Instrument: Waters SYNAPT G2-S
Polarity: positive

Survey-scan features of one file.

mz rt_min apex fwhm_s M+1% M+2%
804.5492 9.81 8.0e5 17 46 14
644.3875 9.81 2.5e5 17 - -
820.5229 9.81 1.5e5 30 46 20
834.5960 9.81 9.9e4 17 48 14
830.5640 9.81 7.9e4 35 48 24
824.5547 9.81 3.3e4 30 48 22
846.5398 9.81 2.9e4 17 46 10
656.3870 9.81 2.9e4 21 - -
828.5479 9.81 2.5e4 35 47 -
311.2552 9.81 2.4e4 17 - -
745.4752 9.81 2.0e4 35 44 15
708.4182 9.81 1.4e4 12 - -
698.4344 9.81 1.3e4 12 45 -
842.5651 9.81 1.2e4 17 50 -
634.4051 9.81 9.9e3 21 - -
566.3431 9.81 9.3e3 17 - -
686.4350 9.81 8.9e3 17 - -
844.5241 9.81 8.3e3 30 58 -
799.5424 9.81 8.1e3 17 39 -
690.4315 9.81 7.9e3 21 - -
844.4939 9.81 5.0e3 17 - -
749.5078 9.81 4.9e3 17 - -
761.4498 9.81 4.7e3 38 53 -
846.5987 9.81 4.6e3 26 46 -
722.4345 9.81 4.0e3 14 - -
796.5769 9.81 3.9e3 38 - -
818.6010 9.81 3.9e3 21 38 -
779.5352 9.81 3.8e3 38 - -
588.3266 9.81 3.4e3 26 - -
621.4831 9.81 3.2e3 47 - -
782.5069 9.81 3.1e3 26 - -
753.5887 9.81 2.9e3 26 - -
826.4852 9.81 2.9e3 21 - -
840.5796 9.81 2.5e3 21 - -
772.5154 9.81 2.4e3 29 - -
711.4340 9.81 2.4e3 22 - -
808.5125 9.81 2.2e3 33 - -
776.5234 9.81 2.2e3 26 - -
269.2263 9.87 3.5e5 14 - -
369.3507 9.87 2.8e4 22 28 -
538.3849 9.87 1.5e4 21 - -
670.4027 9.87 1.1e4 21 - -
175.1485 9.87 9.8e3 22 - -
145.1015 9.87 9.8e3 29 - -
580.3589 9.87 9.7e3 17 - -
173.1329 9.87 8.4e3 34 - -
648.4215 9.87 6.7e3 24 - -
133.1015 9.87 4.9e3 26 - -
147.1169 9.87 4.7e3 17 - -
161.1329 9.87 4.4e3 21 - -
131.0856 9.87 2.9e3 38 - -
830.5156 9.87 2.7e3 33 72 -
171.1494 9.87 2.4e3 139 - -
735.5541 9.87 2.2e3 26 - -
118.0656 9.87 1.9e3 22 - -
836.5200 9.87 1.7e3 33 - -
816.5379 9.95 9.9e3 17 - -
712.4510 9.95 5.8e3 17 - -
732.5515 10.01 5.6e4 17 40 -
754.5331 10.01 2.3e4 21 45 -
770.5059 10.01 6.6e3 17 - -
678.4677 10.01 5.6e3 22 - -
700.4509 10.01 4.7e3 13 38 -
785.5853 10.09 5.2e4 25 - -
775.5229 10.09 2.6e3 54 - -
794.0585 10.09 2.3e3 17 34 -
781.0503 10.15 8.2e3 29 24 -
780.5493 10.29 1.5e6 17 43 12
758.5676 10.29 8.3e5 32 43 -
796.5234 10.29 3.0e5 17 42 18
721.4754 10.29 3.5e4 17 45 11
835.5997 10.29 1.5e4 17 31 -
737.4482 10.29 9.0e3 25 41 17
848.5385 10.29 8.5e3 37 29 -
823.5446 10.29 6.5e3 24 - -
844.5262 10.29 5.4e3 13 - -
597.4837 10.29 5.0e3 17 34 24
800.5295 10.29 3.6e3 17 - -
700.4506 10.29 2.7e3 20 - -
747.4909 10.29 2.6e3 17 - -
838.5574 10.29 2.6e3 25 - -
828.5338 10.35 6.3e3 20 36 -
552.4007 10.35 4.2e3 22 - -
836.5420 10.43 2.0e3 33 50 50
846.5482 10.49 3.2e3 25 - -
788.5414 10.49 2.0e3 49 - -
814.5454 10.57 2.6e3 37 80 -
848.5534 10.63 1.8e3 32 - -
641.5092 10.69 1.7e4 15 52 10
657.4830 10.69 1.5e4 15 41 11
636.5530 10.69 2.4e3 15 30 -
810.6065 10.69 2.1e3 33 - -
413.2652 10.76 1.4e4 17 - -
615.4939 10.82 3.1e4 17 43 8
631.4682 10.82 2.2e4 17 37 7
638.5697 10.82 2.6e3 17 - -
796.5822 10.90 2.4e3 57 61 -
797.5132 10.90 2.0e3 25 - -
834.5979 10.96 2.9e4 28 54 16
838.5564 10.96 5.6e3 25 46 27
820.5442 10.96 2.3e3 23 50 -
813.5356 11.04 5.5e3 23 - -
772.5420 11.04 3.8e3 16 - -
774.5984 11.04 2.8e3 56 40 -
816.5690 11.04 2.5e3 25 34 27
802.5335 11.04 2.1e3 20 50 45
800.6147 11.04 1.9e3 68 54 -
790.5548 11.10 1.5e4 16 47 -
812.5381 11.10 1.2e4 20 40 -
338.3411 11.10 7.9e3 25 - -
814.5571 11.10 4.9e3 16 54 -
828.5121 11.10 3.9e3 20 67 29
836.5334 11.10 2.6e3 41 - -
215.1257 11.10 1.8e3 141 - -
312.3257 11.23 8.3e3 28 - -
441.2955 11.23 2.7e3 23 26 -
828.5501 11.29 7.5e3 16 49 -
707.4987 11.29 4.2e3 13 39 20
691.5237 11.29 3.2e3 16 - -
746.6022 11.29 1.8e3 104 - -
791.5408 11.37 3.0e3 20 - -
822.5496 11.37 2.2e3 65 - -
814.5340 11.43 5.6e3 68 - -
830.5090 11.43 1.9e3 76 43 -
778.5353 11.51 4.6e3 43 51 -
125.0826 11.57 1.9e3 149 - -
586.5177 11.62 1.9e3 25 - -
800.5165 11.62 1.7e3 36 62 23
563.4420 11.70 5.0e3 12 41 -
579.4158 11.70 3.0e3 25 - -
269.2264 11.70 2.6e3 32 19 -
708.5093 11.76 1.2e5 16 46 11
663.4512 11.76 4.8e4 12 46 -
685.4334 11.76 4.5e4 12 45 -
701.4070 11.76 1.9e4 12 - -
495.2644 11.76 8.8e3 12 - -
608.3922 11.76 4.7e3 12 - -
763.5064 11.76 2.3e3 25 - -
826.5335 11.84 1.1e4 35 54 -
655.4696 11.84 2.6e3 23 - -
843.5068 11.84 2.0e3 45 53 46
830.5670 11.90 4.3e4 25 50 -
804.5514 11.90 2.5e4 35 47 -
842.5074 11.90 5.8e3 32 53 18
848.5542 12.17 3.7e3 45 58 -
811.6010 12.23 8.3e3 48 - -
229.1413 12.23 2.8e3 146 - -
754.5334 12.37 2.1e3 48 43 -
812.6058 12.45 2.9e3 48 19 -
818.5684 12.45 1.9e3 28 - -
722.6417 12.56 5.2e3 28 50 13
812.5185 12.56 1.8e3 25 - -
789.6258 12.56 1.7e3 28 - -
780.5515 12.64 6.4e4 20 42 -
802.5334 12.64 2.3e4 23 49 -
818.5071 12.64 1.1e4 20 49 12
715.5398 12.64 3.9e3 33 69 24
628.5371 12.64 1.9e3 28 - -
667.5248 13.11 2.9e3 20 36 -
683.4977 13.11 2.4e3 17 51 -
124.0871 13.25 1.1e4 25 8 -
128.1437 13.25 3.7e3 17 - -
103.9559 13.31 2.0e4 21 - -
144.9826 13.31 1.1e4 24 - -
105.9540 13.31 9.9e3 24 - -
715.5397 13.31 5.6e3 13 59 23
146.9806 13.31 5.1e3 24 - -
359.2398 13.31 4.6e3 17 - -
229.1414 13.31 3.4e3 29 - -
217.1048 13.31 2.6e3 24 - -
215.1261 13.31 2.0e3 29 - -
122.0964 13.31 1.8e3 13 - -
795.4956 13.31 1.7e3 29 - -
828.5491 13.39 3.6e5 16 48 -
844.5231 13.39 1.9e5 16 47 -
798.5379 13.39 6.1e4 16 - -
778.5333 13.39 4.8e4 16 47 -
794.5078 13.39 2.5e4 29 55 33
803.5341 13.39 1.1e4 16 - -
785.4486 13.39 7.2e3 16 62 -
743.5724 13.39 5.3e3 12 - -
759.5536 13.39 1.8e3 26 - -
806.5669 13.45 1.0e6 17 47 -
768.5515 13.45 8.6e5 17 44 13
782.5661 13.45 7.5e5 17 44 13
808.5798 13.45 5.4e5 13 40 24
760.5823 13.45 5.1e5 17 43 13
790.5335 13.45 2.4e5 17 45 -
786.5982 13.45 2.3e5 17 45 -
788.6124 13.45 2.1e5 17 41 10
756.5510 13.45 1.7e5 17 43 -
804.5489 13.45 1.4e5 13 47 -
627.5322 13.45 1.4e5 13 45 11
764.5197 13.45 1.3e5 13 44 -
832.5809 13.45 1.2e5 17 49 -
792.5480 13.45 9.6e4 17 40 -
780.5499 13.45 8.9e4 17 43 -
820.5225 13.45 7.7e4 13 - -
758.5634 13.45 6.6e4 17 41 -
744.5511 13.45 5.3e4 17 45 -
